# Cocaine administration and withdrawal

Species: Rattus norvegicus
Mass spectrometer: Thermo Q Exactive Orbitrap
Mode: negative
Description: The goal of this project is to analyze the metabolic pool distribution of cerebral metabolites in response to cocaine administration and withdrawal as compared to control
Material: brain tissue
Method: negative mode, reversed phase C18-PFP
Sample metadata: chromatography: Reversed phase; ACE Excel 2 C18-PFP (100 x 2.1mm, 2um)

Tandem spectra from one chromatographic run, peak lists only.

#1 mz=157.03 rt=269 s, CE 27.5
<5%: 97.03 98.98 111.05 112.14 113.06 128.05 129.07 137.06 139.00 | >30%: 157.10

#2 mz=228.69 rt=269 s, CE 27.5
<5%: 110.87 124.85 127.16 135.20 138.10 139.85 153.24 165.11 167.05 169.20 180.11 186.21 188.03 190.00 195.24 201.19 227.09 | 5-30%: 183.26 185.01 | >30%: 184.35 189.00 211.00

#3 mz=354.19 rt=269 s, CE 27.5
<5%: 182.97 209.06 215.22 255.37 271.15 278.17 294.94 298.28 308.84 309.76 311.53 312.97 317.25 322.25 329.28 330.09 337.39 345.92 353.89 | 5-30%: 335.21 336.19 | >30%: 161.92

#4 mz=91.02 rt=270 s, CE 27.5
<5%: 59.08 88.88 | 5-30%: 70.98 | >30%: 90.93

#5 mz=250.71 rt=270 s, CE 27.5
<5%: 125.14 182.99 188.24 223.20 232.04 242.69 | 5-30%: 82.68 137.07 137.97 139.18 179.06 188.97 205.11 207.27 219.11 228.00 233.09 235.30 236.28 240.77 | >30%: 205.91 206.67

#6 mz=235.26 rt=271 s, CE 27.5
<5%: 73.96 109.82 126.00 150.12 159.94 163.37 169.00 174.96 175.99 178.18 189.32 190.14 207.01 215.99 221.16 222.96 | 5-30%: 177.09 191.02 192.02 194.97 220.09 | >30%: 78.82

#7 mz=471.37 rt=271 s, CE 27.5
<5%: 153.99 162.02 194.95 275.10 299.19 339.43 341.21 373.30 382.09 410.41 424.43 425.19 427.73 434.03 440.11 443.20 449.19 | 5-30%: 343.22 426.71 452.17 454.33 | >30%: 453.25

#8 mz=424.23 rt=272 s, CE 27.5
<5%: 349.28 356.12 361.29 362.31 367.31 379.18 381.31 391.42 397.29 408.23 414.06 424.00 | 5-30%: 127.95 296.09 355.32 380.26 405.51 407.24 | >30%: 295.15 406.23

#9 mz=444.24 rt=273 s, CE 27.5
<5%: 225.90 234.17 271.94 316.08 338.23 355.54 399.24 412.03 414.40 | 5-30%: 181.09 225.09 271.07 314.29 382.35 401.31 425.09 427.31 | >30%: 127.93 145.91 315.14 400.31 426.18

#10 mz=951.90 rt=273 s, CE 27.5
<5%: 919.70 926.10 926.88 930.89 936.49 | >30%: 929.97

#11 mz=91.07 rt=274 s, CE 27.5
<5%: 58.98 88.85 | 5-30%: 70.95 | >30%: 90.91

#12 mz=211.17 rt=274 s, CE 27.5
<5%: 155.00 | >30%: 154.05 167.08

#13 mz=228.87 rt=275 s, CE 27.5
<5%: 70.89 122.86 149.14 153.17 157.09 160.95 169.11 171.72 181.22 186.20 196.01 196.87 199.33 209.84 | 5-30%: 167.09 172.98 183.22 229.21 | >30%: 184.40 185.00 188.86 211.22

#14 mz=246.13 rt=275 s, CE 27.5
<5%: 134.06 146.91 159.99 177.06 189.01 202.06 202.96 229.70 231.12 | 5-30%: 133.01 206.94 219.03 | >30%: 218.07

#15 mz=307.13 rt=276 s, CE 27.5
<5%: 245.30 263.09 290.23 | >30%: 289.18

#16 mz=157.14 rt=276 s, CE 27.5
<5%: 113.00 138.98 | >30%: 157.04

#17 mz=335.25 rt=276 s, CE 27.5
<5%: 101.08 153.08 263.03 272.38 287.04 288.46 292.04 305.22 | 5-30%: 187.07 257.17 273.25 274.46 275.34 290.20 291.16 295.88 299.17 301.93 312.74 316.14 | >30%: 294.91 317.14

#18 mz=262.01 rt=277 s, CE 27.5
<5%: 81.01 191.16 205.10 206.37 207.01 209.17 217.09 217.95 230.94 233.02 246.95 252.51 | 5-30%: 80.04 137.01 181.99 | >30%: 181.01

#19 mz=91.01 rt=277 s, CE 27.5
<5%: 59.03 88.81 | 5-30%: 70.98 | >30%: 90.92

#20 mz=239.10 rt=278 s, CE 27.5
<5%: 82.99 111.00 112.98 123.14 137.10 141.08 155.11 177.12 222.23 223.07 | 5-30%: 195.11 | >30%: 128.96 221.06

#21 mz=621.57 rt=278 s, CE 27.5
<5%: 305.22 377.22 487.50 576.25 577.39 578.44 | 5-30%: 536.41 560.47 604.48 | >30%: 535.46 559.50 603.40

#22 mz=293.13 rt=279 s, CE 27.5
<5%: 237.16 | >30%: 221.14 236.07

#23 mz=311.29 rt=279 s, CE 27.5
<5%: 267.26 294.28 | 5-30%: 250.21 293.21 | >30%: 249.25

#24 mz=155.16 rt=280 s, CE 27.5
<5%: 85.94 95.94 110.05 112.90 114.02 122.68 123.83 124.78 127.04 140.96 145.92 | 5-30%: 111.06 137.24 | >30%: 155.17

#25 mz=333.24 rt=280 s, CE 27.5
<5%: 201.19 203.02 215.30 217.10 219.11 231.23 257.21 259.14 276.19 283.19 289.20 304.89 314.42 316.19 | 5-30%: 205.16 286.38 288.17 315.30 | >30%: 285.15 287.26

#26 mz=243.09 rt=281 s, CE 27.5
<5%: 187.11 | 5-30%: 169.10 | >30%: 125.00

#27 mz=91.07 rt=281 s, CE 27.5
<5%: 59.00 70.98 88.91 | >30%: 91.05

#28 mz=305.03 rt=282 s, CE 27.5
<5%: 92.96 183.02 185.11 249.10 250.08 251.17 261.08 262.08 263.13 305.11 | 5-30%: 278.10 | >30%: 277.11

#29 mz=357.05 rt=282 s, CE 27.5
<5%: 163.04 231.08 281.26 321.31 | 5-30%: 176.93 205.21 215.15 279.29 293.33 307.14 309.24 310.14 314.19 324.20 338.18 342.33 | >30%: 269.28 295.05 311.20 312.39 313.28 339.25

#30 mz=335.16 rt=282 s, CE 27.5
<5%: 149.04 239.27 288.21 292.36 299.30 | 5-30%: 271.21 274.32 291.20 294.88 318.20 | >30%: 273.20 317.23

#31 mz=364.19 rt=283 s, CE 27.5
<5%: 264.14 291.06 318.49 346.23 | 5-30%: 247.23 290.11 321.20 | >30%: 246.17 320.21

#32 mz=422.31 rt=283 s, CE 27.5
<5%: 150.98 228.94 231.13 269.04 314.04 348.28 377.22 379.06 392.36 403.14 405.21 | 5-30%: 203.00 231.98 257.19 317.15 364.17 378.19 404.32 406.15 | >30%: 123.90 256.17 316.13

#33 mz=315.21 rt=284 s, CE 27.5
<5%: 118.92 137.23 171.01 175.10 185.01 210.47 237.16 238.08 242.25 246.93 254.42 269.55 273.90 275.01 296.25 297.09 | 5-30%: 187.05 270.21 272.24 | >30%: 253.21 271.23

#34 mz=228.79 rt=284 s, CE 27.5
<5%: 87.15 111.08 113.10 120.06 124.51 154.83 159.02 167.34 168.96 171.36 186.24 199.09 200.14 206.58 209.40 214.05 225.84 | 5-30%: 183.32 210.55 211.15 | >30%: 184.72 189.00

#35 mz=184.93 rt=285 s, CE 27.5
<5%: 69.04 70.93 87.11 89.91 101.72 103.07 117.14 143.90 164.98 165.98 | 5-30%: 85.04 88.95 97.09 115.05 123.10 127.22 139.52 140.19 152.96 | >30%: 140.91 167.03 185.10

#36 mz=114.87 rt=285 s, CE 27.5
<5%: 87.01 96.91 | 5-30%: 71.02 | >30%: 114.97

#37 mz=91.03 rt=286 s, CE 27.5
<5%: 58.99 75.03 88.88 | 5-30%: 70.86 | >30%: 91.04

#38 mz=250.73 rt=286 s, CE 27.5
<5%: 81.02 120.80 128.00 136.91 145.02 196.37 207.50 210.92 223.19 236.26 240.29 242.11 | 5-30%: 99.01 138.04 179.11 189.88 205.25 220.15 232.45 235.21 | >30%: 189.03 206.59

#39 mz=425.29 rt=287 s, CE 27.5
<5%: 406.24 | 5-30%: 382.21 | >30%: 381.13

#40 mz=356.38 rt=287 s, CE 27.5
<5%: 182.97 263.08 295.21 310.97 312.27 313.23 337.25 338.33 339.30 | >30%: 161.95

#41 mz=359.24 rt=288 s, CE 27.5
<5%: 161.97 162.96 189.15 214.91 217.13 219.04 227.12 247.29 272.32 299.39 342.96 | 5-30%: 163.98 203.08 271.25 281.14 298.26 316.36 323.31 342.23 | >30%: 297.17 315.15 341.24

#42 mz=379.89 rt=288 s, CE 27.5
<5%: 334.93 | >30%: 347.92

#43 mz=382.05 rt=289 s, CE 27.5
<5%: 337.26 348.20 | >30%: 349.18 350.01

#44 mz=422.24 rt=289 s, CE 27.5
<5%: 150.85 231.03 233.06 257.07 377.11 404.25 405.05 406.23 407.22 | 5-30%: 123.94 202.98 232.14 256.07 317.18 | >30%: 316.08

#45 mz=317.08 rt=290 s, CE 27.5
<5%: 189.04 | 5-30%: 255.20 | >30%: 273.23

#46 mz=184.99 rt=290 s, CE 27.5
<5%: 69.06 87.02 90.07 92.05 109.10 126.03 139.11 153.97 | 5-30%: 97.01 115.04 123.11 124.96 142.99 147.05 153.02 154.94 157.17 166.10 | >30%: 89.05 140.89 166.98 185.02

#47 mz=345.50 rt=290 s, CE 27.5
<5%: 253.31 270.58 279.50 300.52 301.36 313.22 | 5-30%: 271.21 283.46 324.61 326.43 327.40 | >30%: 280.42 281.39 282.43 325.52

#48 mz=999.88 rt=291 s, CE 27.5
<5%: 980.03 982.50 | 5-30%: 980.66 | >30%: 985.46

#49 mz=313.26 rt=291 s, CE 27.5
<5%: 296.22 | 5-30%: 252.31 295.23 | >30%: 251.36

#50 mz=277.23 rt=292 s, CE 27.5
<5%: 177.10 | 5-30%: 206.10 221.15 234.32 | >30%: 205.11 233.16

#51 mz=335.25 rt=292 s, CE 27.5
<5%: 219.25 233.13 259.21 261.17 272.64 273.41 285.24 286.57 303.11 307.23 318.24 | 5-30%: 193.08 221.18 288.30 290.18 291.07 294.90 315.14 316.27 317.32 | >30%: 287.19 289.24

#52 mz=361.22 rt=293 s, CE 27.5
<5%: 205.08 245.10 297.35 325.19 326.27 | 5-30%: 300.28 317.28 318.29 344.30 | >30%: 299.26 343.20

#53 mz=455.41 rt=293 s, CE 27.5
<5%: 364.86 397.17 410.27 415.04 419.40 | 5-30%: 279.28 323.31 324.28 337.32 341.32 367.44 381.40 394.27 398.27 412.36 438.38 | >30%: 336.30 340.28 380.36 393.32 411.37 437.19

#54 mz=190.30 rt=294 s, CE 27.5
5-30%: 189.19 | >30%: 190.21

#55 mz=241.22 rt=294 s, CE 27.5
<5%: 83.04 84.98 184.08 195.25 197.12 205.17 221.18 | 5-30%: 111.02 | >30%: 128.97 223.16

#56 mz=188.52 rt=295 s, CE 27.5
<5%: 115.05 124.97 131.08 142.82 158.95 167.21 173.11 | 5-30%: 169.10 | >30%: 188.34

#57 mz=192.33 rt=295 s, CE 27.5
5-30%: 171.23 | >30%: 192.19

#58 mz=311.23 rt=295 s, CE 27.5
<5%: 139.08 181.12 193.12 209.10 211.17 249.17 275.14 | 5-30%: 171.08 294.19 | >30%: 293.15

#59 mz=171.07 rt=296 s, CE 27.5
<5%: 127.11 | >30%: 171.10

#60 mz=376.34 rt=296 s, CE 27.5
<5%: 181.01 294.12 346.93 | 5-30%: 234.15 257.29 295.28 298.31 302.20 311.16 313.15 315.23 331.10 332.12 344.27 345.22 357.15 359.28 360.26 | >30%: 301.23 314.20 343.22 358.26

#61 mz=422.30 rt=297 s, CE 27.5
<5%: 151.03 204.08 229.08 231.08 257.14 377.12 378.14 379.13 389.95 392.20 394.16 404.29 405.23 406.30 407.31 | 5-30%: 203.05 232.11 256.05 314.21 317.13 | >30%: 123.98 316.17

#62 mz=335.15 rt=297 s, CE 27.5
<5%: 219.22 235.10 237.18 248.20 259.20 265.18 273.10 278.27 281.13 290.10 315.18 | 5-30%: 203.06 207.11 247.19 255.12 277.16 291.30 294.93 299.10 316.31 318.27 | >30%: 317.22

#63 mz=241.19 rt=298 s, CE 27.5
<5%: 88.07 110.86 128.02 143.09 153.95 173.15 177.12 179.12 181.14 185.19 195.28 209.01 233.37 | 5-30%: 113.03 128.90 184.17 196.25 197.12 224.22 225.08 | >30%: 127.06 223.11
